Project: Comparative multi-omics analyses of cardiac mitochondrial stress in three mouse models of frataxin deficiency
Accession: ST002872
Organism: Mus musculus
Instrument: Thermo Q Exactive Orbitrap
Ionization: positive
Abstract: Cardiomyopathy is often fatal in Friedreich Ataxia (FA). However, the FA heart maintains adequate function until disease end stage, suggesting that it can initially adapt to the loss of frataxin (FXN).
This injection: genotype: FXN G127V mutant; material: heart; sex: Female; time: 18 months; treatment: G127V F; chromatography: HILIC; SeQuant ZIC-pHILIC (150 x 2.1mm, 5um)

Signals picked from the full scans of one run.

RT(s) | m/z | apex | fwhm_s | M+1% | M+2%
297 | 165.051 | 9.5e5 | 10 | - | -
298 | 240.102 | 1.7e6 | 21 | 17 | -
298 | 174.128 | 4.3e5 | 26 | - | -
300 | 208.100 | 1.2e7 | 18 | 9 | 4
301 | 126.022 | 4.7e5 | 18 | - | -
302 | 230.082 | 1.2e6 | 19 | 9 | -
306 | 150.113 | 2.1e6 | 10 | 6 | -
310 | 165.051 | 1.3e6 | 13 | - | -
310 | 254.136 | 5.0e5 | 19 | 13 | -
313 | 232.154 | 5.5e7 | 19 | 12 | 1
313 | 83.060 | 7.9e6 | 41 | - | -
313 | 81.045 | 2.1e6 | 16 | - | -
313 | 118.086 | 1.1e6 | 7 | - | -
313 | 105.042 | 4.8e5 | 128 | - | -
315 | 122.081 | 1.5e6 | 24 | - | -
315 | 165.051 | 1.0e6 | 13 | - | -
316 | 124.087 | 5.2e5 | 18 | - | -
316 | 232.142 | 3.7e5 | 20 | - | -
317 | 160.133 | 6.6e5 | 15 | - | -
321 | 269.101 | 2.0e6 | 21 | - | -
321 | 84.064 | 4.1e5 | 60 | - | -
322 | 268.104 | 1.7e8 | 19 | 11 | 1
322 | 290.086 | 1.4e6 | 16 | 12 | -
322 | 407.099 | 4.2e5 | 27 | - | -
323 | 350.095 | 6.7e5 | 23 | 22 | -
323 | 186.074 | 4.9e5 | 16 | - | -
324 | 122.081 | 1.6e6 | 7 | - | -
324 | 234.077 | 7.4e5 | 15 | 8 | 6
324 | 268.123 | 4.1e5 | 19 | - | -
328 | 136.062 | 1.6e7 | 30 | 6 | -
328 | 230.139 | 2.3e6 | 15 | - | -
332 | 118.086 | 1.5e6 | 33 | - | -
333 | 83.060 | 5.9e6 | 17 | - | -
333 | 276.180 | 3.0e6 | 15 | 13 | 1
333 | 180.138 | 6.9e5 | 45 | 12 | -
333 | 274.090 | 4.5e5 | 10 | 12 | -
338 | 82.053 | 4.1e5 | 223 | - | -
341 | 81.045 | 1.7e6 | 18 | - | -
341 | 236.165 | 6.5e5 | 24 | 17 | -
342 | 122.081 | 1.8e6 | 24 | - | -
342 | 124.087 | 4.8e5 | 86 | - | -
346 | 181.029 | 3.5e6 | 57 | - | -
346 | 227.125 | 2.1e6 | 13 | 9 | -
346 | 136.048 | 9.8e5 | 18 | 5 | -
347 | 114.066 | 2.3e7 | 18 | 5 | -
349 | 210.134 | 8.8e5 | 17 | 8 | -
350 | 165.051 | 1.8e6 | 31 | - | -
350 | 172.119 | 9.5e5 | 18 | - | -
360 | 218.139 | 2.8e7 | 14 | 11 | 1
362 | 95.060 | 6.5e5 | 334 | - | -
363 | 158.118 | 6.7e6 | 14 | 8 | -
363 | 146.118 | 5.7e6 | 19 | 7 | -
364 | 216.171 | 7.7e5 | 14 | 13 | -
367 | 122.081 | 2.1e6 | 50 | - | -
368 | 241.155 | 4.3e6 | 18 | 13 | 1
368 | 165.051 | 1.9e6 | 17 | - | -
372 | 159.028 | 7.2e5 | 4 | - | -
373 | 83.060 | 5.8e6 | 26 | 5 | -
373 | 229.143 | 7.4e5 | 15 | - | -
374 | 457.302 | 9.1e5 | 9 | 24 | 5
375 | 229.155 | 1.1e8 | 15 | 12 | 1
375 | 251.137 | 1.7e6 | 14 | 12 | -
375 | 118.086 | 7.6e5 | 5 | - | -
375 | 230.152 | 7.6e5 | 15 | - | -
378 | 138.049 | 1.4e6 | 8 | 2 | -
378 | 138.043 | 4.0e5 | 17 | - | -
379 | 276.181 | 6.7e5 | 15 | 16 | -
382 | 83.060 | 5.7e6 | 27 | - | -
383 | 137.046 | 2.6e7 | 18 | 6 | -
383 | 159.028 | 6.8e6 | 18 | 6 | -
383 | 200.054 | 1.5e6 | 18 | 8 | -
383 | 295.066 | 1.4e6 | 13 | 10 | -
383 | 175.002 | 7.8e5 | 17 | 6 | -
383 | 276.040 | 4.4e5 | 15 | 9 | -
388 | 184.057 | 5.5e5 | 23 | 12 | -
390 | 241.061 | 6.6e5 | 21 | 9 | -
391 | 200.034 | 1.1e6 | 21 | 6 | -
391 | 225.083 | 3.6e5 | 23 | - | -
393 | 203.063 | 5.5e5 | 18 | 11 | 14
395 | 174.160 | 5.5e5 | 17 | - | -
396 | 114.091 | 8.9e5 | 78 | - | -
400 | 144.102 | 2.2e7 | 13 | 0 | -
400 | 202.155 | 2.0e6 | 14 | 10 | -
400 | 145.105 | 1.7e6 | 13 | 3 | 2
401 | 136.062 | 1.8e6 | 13 | - | -
404 | 262.165 | 5.0e6 | 12 | 12 | 1
405 | 76.076 | 3.6e6 | 9 | 3 | -
405 | 219.171 | 2.0e6 | 9 | 9 | -
405 | 81.045 | 1.7e6 | 18 | - | -
405 | 104.071 | 4.2e5 | 41 | - | -
406 | 166.086 | 1.1e7 | 14 | 10 | -
406 | 120.081 | 3.6e6 | 11 | 8 | 61
409 | 151.144 | 8.1e6 | 13 | 6 | 1
409 | 215.139 | 6.5e5 | 45 | - | -
410 | 76.076 | 3.2e6 | 9 | - | -
411 | 178.123 | 3.9e5 | 43 | 12 | -
413 | 118.123 | 3.7e5 | 18 | - | -
414 | 81.045 | 1.5e6 | 16 | - | -
414 | 85.028 | 4.6e5 | 8 | - | -
414 | 279.192 | 4.1e5 | 10 | - | -
415 | 114.091 | 8.2e5 | 17 | - | -
418 | 145.050 | 5.9e5 | 16 | - | -
418 | 343.118 | 3.9e5 | 14 | 10 | -
419 | 204.123 | 3.7e8 | 16 | 10 | 1
419 | 407.239 | 7.4e6 | 10 | 20 | 4
419 | 83.060 | 6.0e6 | 27 | - | -
419 | 226.105 | 4.2e6 | 15 | 10 | -
419 | 165.051 | 2.9e6 | 56 | - | -
419 | 205.121 | 1.1e6 | 16 | - | -
420 | 86.096 | 1.4e6 | 14 | 5 | -
420 | 85.028 | 7.0e5 | 10 | 3 | -
420 | 432.271 | 4.5e5 | 14 | 19 | -
422 | 132.102 | 1.5e7 | 15 | 7 | 1
422 | 181.029 | 5.9e6 | 83 | - | -
422 | 173.129 | 4.2e5 | 14 | - | -
423 | 122.081 | 2.4e6 | 13 | - | -
423 | 136.062 | 1.8e6 | 14 | - | -
423 | 119.090 | 1.0e6 | 4 | - | -
423 | 130.086 | 5.6e5 | 21 | 6 | -
425 | 321.202 | 2.1e6 | 10 | 14 | -
425 | 118.081 | 3.8e5 | 10 | - | -
428 | 196.134 | 8.4e5 | 33 | - | -
429 | 176.140 | 5.5e6 | 7 | 9 | -
429 | 118.082 | 5.1e5 | 14 | - | -
430 | 257.147 | 1.2e6 | 11 | 12 | -
430 | 118.082 | 6.4e5 | 9 | - | -
430 | 408.083 | 5.1e5 | 20 | 19 | -
431 | 291.070 | 7.0e6 | 19 | 10 | -
431 | 559.151 | 1.9e6 | 12 | 23 | 7
431 | 332.097 | 1.2e6 | 19 | 14 | -
431 | 235.165 | 7.9e5 | 10 | 9 | -
431 | 408.149 | 4.9e5 | 11 | 17 | -
433 | 118.086 | 9.4e7 | 14 | 0 | -
433 | 176.140 | 6.5e6 | 9 | 8 | -
433 | 119.090 | 5.3e6 | 14 | 3 | -
433 | 220.118 | 4.4e6 | 14 | 9 | -
433 | 140.068 | 2.8e6 | 14 | 6 | -
433 | 537.170 | 1.9e6 | 12 | 24 | 5
433 | 307.044 | 8.3e5 | 17 | - | -
433 | 178.073 | 4.0e5 | 16 | 12 | -
434 | 137.046 | 3.3e7 | 15 | 6 | -
434 | 269.088 | 1.2e7 | 16 | 11 | 1
434 | 136.062 | 1.9e6 | 14 | - | -
434 | 218.139 | 1.6e6 | 14 | 12 | -
434 | 242.100 | 7.2e5 | 12 | 8 | -
434 | 138.043 | 4.7e5 | 15 | - | -
435 | 114.091 | 8.5e5 | 38 | - | -
436 | 122.081 | 2.4e6 | 16 | - | -
441 | 248.149 | 5.6e7 | 13 | 12 | 1
443 | 155.054 | 2.9e6 | 13 | 3 | -
443 | 123.055 | 2.0e6 | 18 | - | -
443 | 104.071 | 4.3e5 | 36 | - | -
447 | 176.128 | 1.3e7 | 14 | 9 | -
453 | 138.055 | 5.0e6 | 21 | - | -
460 | 166.086 | 1.4e6 | 14 | 10 | -
460 | 139.058 | 3.6e5 | 22 | - | -
461 | 122.081 | 2.5e6 | 28 | - | -
461 | 136.062 | 1.6e6 | 14 | - | -
461 | 162.113 | 8.8e5 | 13 | 9 | 5
463 | 244.093 | 2.2e6 | 14 | 10 | -
463 | 205.097 | 1.9e6 | 17 | 13 | -
463 | 123.055 | 1.9e6 | 12 | - | -
463 | 112.051 | 1.4e6 | 14 | 5 | -
463 | 188.071 | 1.2e6 | 17 | 11 | -
466 | 83.060 | 3.9e6 | 8 | - | -
466 | 266.075 | 8.6e5 | 13 | 9 | -
469 | 150.059 | 6.5e6 | 9 | 6 | 5
469 | 133.032 | 7.2e5 | 13 | 5 | -
470 | 123.055 | 1.8e6 | 23 | - | -
471 | 83.060 | 4.5e6 | 19 | - | -
472 | 136.062 | 1.5e6 | 9 | - | -
472 | 81.045 | 1.4e6 | 53 | - | -
479 | 132.077 | 8.3e5 | 6 | - | -
480 | 227.087 | 7.5e5 | 18 | - | -
481 | 196.097 | 6.3e5 | 15 | 10 | -
483 | 104.071 | 1.3e6 | 20 | 4 | -
487 | 130.086 | 1.7e6 | 15 | 6 | -
487 | 136.062 | 1.5e6 | 11 | - | -
487 | 148.097 | 4.1e5 | 17 | 7 | -
492 | 136.062 | 1.5e6 | 5 | - | -
492 | 194.118 | 3.8e5 | 35 | - | -
495 | 184.064 | 5.5e5 | 12 | 6 | -
496 | 136.062 | 1.4e6 | 5 | - | -
497 | 122.081 | 2.5e6 | 30 | - | -
499 | 176.128 | 5.0e5 | 25 | - | -
500 | 118.086 | 9.9e6 | 15 | 6 | -
500 | 72.081 | 5.1e5 | 15 | 5 | -
500 | 146.165 | 4.2e5 | 62 | - | -
501 | 241.155 | 3.8e6 | 15 | 12 | 1
501 | 170.093 | 2.7e6 | 12 | 9 | 2
502 | 104.107 | 2.9e6 | 4 | - | -
504 | 160.097 | 1.7e6 | 11 | 8 | -
504 | 132.077 | 9.0e5 | 5 | - | -
504 | 306.081 | 6.1e5 | 12 | 11 | -
504 | 124.087 | 4.9e5 | 76 | 9 | -
505 | 116.071 | 1.9e7 | 12 | 5 | 1
505 | 83.060 | 4.0e6 | 25 | - | -
506 | 136.062 | 1.6e6 | 12 | - | -
506 | 284.099 | 7.0e5 | 16 | 11 | -
506 | 152.057 | 6.4e5 | 15 | 6 | 6
